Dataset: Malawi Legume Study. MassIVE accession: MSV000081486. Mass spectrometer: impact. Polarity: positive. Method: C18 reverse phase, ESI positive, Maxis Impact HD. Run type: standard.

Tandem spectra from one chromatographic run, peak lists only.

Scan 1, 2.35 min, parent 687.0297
622.029 100
372.390 56
602.019 41
377.009 32
149.011 26
641.001 24
248.939 23
177.018 22
667.992 19
455.986 18
327.996 17
132.009 17
257.087 17
334.977 17
339.945 17
582.038 17
623.027 17
641.257 16
131.000 16
169.093 15
336.991 15
378.013 15
316.939 14
540.002 14
298.987 13
373.198 13
360.251 13
413.979 13

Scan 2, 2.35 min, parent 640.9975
602.021 100
641.001 65
562.009 27
522.000 22
582.028 22
313.943 16
617.963 15
299.208 14
540.003 14
637.523 13
246.926 12
491.073 12
586.060 12
339.238 11
148.947 11
224.979 11
284.942 11
579.010 11
353.966 10
517.976 10
553.954 10
602.273 10
613.521 10
313.029 10
392.070 10
264.949 9
349.042 9
552.695 9

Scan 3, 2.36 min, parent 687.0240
622.029 100
377.012 96
666.999 52
331.958 39
623.030 37
540.008 35
641.032 33
602.029 32
650.027 32
677.992 32
582.021 29
668.014 29
602.406 27
348.086 26
574.678 26
678.983 25
314.813 25
455.981 25
302.956 24
617.150 24
658.013 24
339.221 22
413.974 22
541.999 22
167.119 21
381.052 21
679.972 20
649.990 19

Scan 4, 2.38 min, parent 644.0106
644.011 100
641.002 25
602.024 19
641.522 5
582.011 5
455.986 4
305.032 4
640.926 4
341.245 4
622.030 4
311.032 3
435.991 3
547.295 3
118.992 3
188.987 3
228.968 3
518.004 3
627.001 3
232.915 3
581.135 3
604.992 3
606.488 3
274.932 3
192.995 3
395.972 3
522.004 3
589.043 3
615.992 3

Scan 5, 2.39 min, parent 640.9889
602.021 100
582.019 15
603.038 15
637.979 14
393.968 14
311.036 14
440.973 14
270.013 13
160.992 13
390.088 13
617.962 13
231.072 12
233.083 12
437.983 12
359.142 12
384.127 12
511.082 11
543.867 10
564.987 10
365.141 10
468.193 10
612.118 10
83.024 9
203.104 9
337.092 9
515.311 9
591.410 9
310.990 9

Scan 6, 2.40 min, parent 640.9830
602.025 100
582.016 32
518.006 30
542.011 29
464.989 22
520.005 21
597.259 20
603.031 19
522.024 19
562.035 19
504.493 18
437.206 18
190.981 17
462.166 17
475.996 17
268.977 16
308.005 16
495.988 16
529.974 16
563.009 16
611.127 16
83.021 15
412.959 15
638.817 15
266.923 14
371.974 14
498.012 14
613.058 14

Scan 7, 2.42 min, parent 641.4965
602.020 100
490.702 30
598.576 28
637.963 27
460.835 26
603.031 26
360.015 26
432.381 26
342.887 25
455.991 25
417.987 24
212.920 23
433.945 23
596.929 23
537.314 22
342.075 21
290.006 21
578.949 21
597.967 20
223.015 19
373.230 19
582.017 19
234.933 19
329.961 19
358.025 18
375.959 18
520.016 18
522.015 18

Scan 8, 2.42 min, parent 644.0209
644.014 100
641.003 26
602.029 20
642.022 7
582.016 7
561.997 6
641.507 6
640.932 6
387.188 5
204.959 5
603.028 4
405.823 4
262.895 4
622.034 4
599.484 4
499.998 3
617.963 3
439.864 3
639.978 3
289.025 3
319.000 3
331.933 3
576.324 3
640.024 3
264.977 3
337.110 3
383.015 3
214.049 3

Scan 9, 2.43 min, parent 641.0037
641.002 100
602.018 37
505.185 9
603.026 8
517.989 8
490.657 7
582.022 7
538.009 6
617.967 6
371.077 5
518.025 5
535.177 5
540.973 5
232.992 5
636.849 5
319.060 5
581.100 4
226.981 4
380.902 4
303.175 4
457.976 4
242.944 4
558.739 4
559.383 4
307.989 4
358.241 4
393.959 4
479.448 4

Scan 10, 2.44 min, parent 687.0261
622.028 100
602.019 36
640.976 35
149.011 31
539.999 26
303.052 23
245.937 21
336.936 21
167.035 21
407.942 20
684.940 19
650.006 18
201.947 17
624.490 16
376.458 16
397.021 15
432.779 15
643.477 15
190.033 14
375.037 14
377.003 14
467.058 14
642.015 14
288.920 13
300.974 13
390.852 13
623.014 13
375.936 13

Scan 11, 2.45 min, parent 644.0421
641.006 100
602.023 63
540.013 16
582.019 14
371.969 11
398.963 10
557.998 10
561.985 10
599.974 10
555.614 9
588.631 9
518.000 9
526.999 9
640.832 8
465.984 8
353.017 8
519.951 8
603.028 8
553.431 7
167.021 7
186.961 7
322.026 6
424.999 6
629.296 6
640.939 6
255.062 6
602.673 6
603.464 6

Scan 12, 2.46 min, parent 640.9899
602.027 100
603.019 26
622.038 20
456.893 12
538.000 12
433.824 11
582.022 11
290.962 11
293.975 11
331.957 10
563.780 10
599.124 10
372.984 10
310.934 9
558.239 9
608.333 9
616.140 9
437.165 8
517.993 8
236.036 8
546.921 8
246.965 7
346.911 7
423.096 7
438.023 7
477.534 7
565.715 7
584.024 7

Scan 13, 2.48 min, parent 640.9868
602.033 100
582.010 50
637.963 46
497.198 32
455.980 31
275.115 31
294.003 28
498.970 28
538.050 27
360.953 26
360.011 25
513.061 25
371.988 24
502.117 24
244.942 23
496.009 23
499.945 23
203.101 22
228.979 21
371.376 21
416.013 21
494.072 21
316.958 21
581.950 21
246.041 20
247.931 20
251.931 20
373.967 20

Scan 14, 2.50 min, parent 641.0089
641.006 100
602.024 57
247.932 18
465.121 16
601.982 16
603.029 16
311.943 15
619.978 14
441.416 13
452.193 13
271.925 12
540.004 12
602.966 12
282.083 12
194.964 11
187.077 11
500.103 11
622.301 11
337.051 10
449.031 10
617.958 10
631.475 10
410.917 10
543.021 10
320.990 10
405.930 10
449.056 10
582.016 10

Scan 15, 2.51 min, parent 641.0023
641.008 100
602.025 51
637.983 16
309.951 14
287.937 13
358.929 13
571.424 13
520.012 12
393.855 11
582.020 11
613.933 11
523.535 11
296.927 10
299.950 10
385.740 10
513.986 10
580.657 10
603.031 10
250.959 10
333.915 9
337.112 9
353.333 9
543.512 9
304.994 9
475.994 9
544.999 9
290.988 9
336.894 9

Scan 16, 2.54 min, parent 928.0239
307.003 100
309.005 23
624.985 23
377.008 21
644.008 19
626.981 16
285.022 16
310.007 14
156.015 14
308.003 14
628.002 14
643.948 12
836.444 11
359.995 10
325.012 9
656.000 8
503.539 8
340.980 8
360.982 8
542.863 7
306.786 7
585.034 7
602.233 7
358.990 7
680.839 7
494.965 6
556.938 6
626.011 6

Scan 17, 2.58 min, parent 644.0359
602.019 100
641.008 91
641.504 70
641.990 30
640.885 29
641.562 23
641.222 22
596.911 20
245.932 19
352.941 17
562.007 17
391.964 16
407.047 16
455.969 16
501.991 16
603.032 16
640.657 16
593.214 15
375.034 15
393.238 15
443.412 15
451.467 15
549.169 14
376.994 14
533.065 14
604.657 14
639.654 14
284.264 13

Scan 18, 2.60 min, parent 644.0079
644.012 100
641.006 32
602.030 15
641.510 5
637.978 5
582.024 4
309.944 4
539.999 4
521.998 4
640.680 3
294.242 3
330.963 3
331.954 3
220.998 3
417.970 3
490.820 3
393.651 3
582.285 3
455.983 2
529.734 2
584.997 2
634.955 2
270.002 2
385.906 2
110.074 2
396.940 2
254.081 2
268.985 2

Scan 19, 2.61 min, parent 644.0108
644.012 100
641.002 24
641.506 14
602.020 13
535.321 2
517.998 2
641.992 2
637.519 2
562.019 2
603.015 2
614.227 2
375.076 2
189.037 2
431.168 2
387.203 2
640.732 2
573.919 2
244.915 2
634.521 2
288.921 2
304.137 2
397.086 2
582.049 2
329.954 1
442.844 1
477.996 1
540.181 1
636.031 1

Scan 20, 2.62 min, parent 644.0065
644.011 100
641.003 21
602.024 12
641.507 11
248.977 4
582.004 3
642.007 3
601.967 3
538.006 2
455.979 2
413.980 2
497.995 2
542.000 2
246.932 2
325.955 2
417.939 2
331.960 2
380.736 2
504.660 2
261.035 2
506.939 2
567.055 2
579.939 2
186.963 2
500.012 2
603.020 2
149.058 2
307.947 2

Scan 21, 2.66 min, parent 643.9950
640.999 100
602.027 82
140.917 22
597.960 21
641.506 20
203.058 18
619.975 17
561.990 17
196.966 16
341.220 15
621.797 15
237.065 15
285.966 15
168.004 14
317.832 14
476.983 13
83.054 13
247.087 13
245.935 13
604.028 13
641.325 13
254.954 12
538.012 12
543.034 12
574.145 12
263.960 11
486.975 11
622.027 11

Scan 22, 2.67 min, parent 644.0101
644.011 100
641.003 34
602.021 16
641.518 7
640.923 4
540.003 4
642.006 4
602.324 3
244.949 3
561.997 3
351.002 3
116.035 2
340.276 2
518.008 2
546.670 2
271.930 2
526.430 2
582.021 2
212.108 2
258.061 2
458.151 2
642.056 2
326.166 2
521.971 2
164.987 2
404.425 2
433.980 2
445.959 2

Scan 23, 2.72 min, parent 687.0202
622.035 100
602.041 46
641.001 33
149.013 24
377.020 24
539.984 18
641.506 17
376.737 16
661.509 16
240.140 16
540.020 16
661.120 16
294.981 15
405.010 14
480.871 14
642.010 14
245.940 13
309.949 13
464.041 13
645.000 13
337.984 13
519.010 13
572.936 13
350.877 12
262.976 11
562.880 11
498.452 11
621.945 11

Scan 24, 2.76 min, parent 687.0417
622.025 100
641.000 98
377.020 67
540.013 38
677.766 24
602.026 23
405.028 21
475.996 20
478.581 20
589.195 20
611.552 20
381.998 19
484.885 18
376.466 17
621.978 17
680.267 17
210.951 17
476.912 17
563.266 17
606.542 17
623.254 17
650.021 17
662.019 17
132.996 16
169.019 16
359.065 15
385.020 15
394.910 15

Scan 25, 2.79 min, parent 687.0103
622.033 100
641.017 43
623.041 39
666.987 35
149.010 35
602.025 20
554.038 14
614.942 14
283.070 13
289.944 13
278.904 12
377.010 12
677.987 12
685.060 12
628.622 12
391.151 11
437.931 11
131.000 11
377.708 11
620.878 11
655.162 11
661.268 11
83.022 11
376.460 11
570.022 11
657.994 11
183.981 10
209.933 10

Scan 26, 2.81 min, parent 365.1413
365.137 100
194.087 14
239.108 10
343.153 10
363.152 10
346.124 9
357.943 9
255.110 9
259.148 9
321.064 8
335.183 8
341.017 8
136.074 8
234.952 7
285.122 7
214.128 7
310.965 7
334.966 7
307.066 6
307.948 6
359.248 6
89.053 6
360.243 6
340.229 5
233.079 5

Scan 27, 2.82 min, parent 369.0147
243.937 100
247.929 74
348.322 58
308.000 54
246.921 49
314.191 49
339.225 49
137.060 46
285.985 46
291.937 46
314.859 46
117.998 44
345.114 44
340.236 43
228.912 40
295.168 40
324.898 40
367.000 40
116.068 39
309.963 39
327.969 39
348.716 38
185.947 36
196.908 36
353.962 36
86.098 35
245.938 35
248.910 35

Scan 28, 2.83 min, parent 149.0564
149.059 100
105.036 20
130.010 11
84.961 10
139.037 9
129.051 9
138.990 9
146.025 9
132.002 8
95.051 8
141.026 8
80.992 7

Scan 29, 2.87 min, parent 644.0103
644.011 100
641.006 25
641.504 11
602.029 8
471.185 5
390.795 4
642.007 4
479.583 3
329.165 3
603.026 3
143.120 3
316.955 3
603.089 3
281.999 3
374.731 3
562.007 3
562.302 3
595.967 3
331.215 3
391.120 3
264.104 3
305.957 3
311.198 3
552.089 3
641.192 3
542.075 3
125.992 2
370.876 2

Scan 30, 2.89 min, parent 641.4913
602.022 100
518.003 74
641.498 65
603.026 44
331.960 38
522.017 37
305.003 36
562.020 33
455.992 32
638.522 31
284.257 29
538.008 29
622.804 29
229.954 27
325.159 27
617.816 27
400.891 25
477.206 25
120.996 24
184.966 24
373.969 24
547.094 24
631.970 24
269.993 22
325.008 22
347.001 22
577.954 22
236.007 21
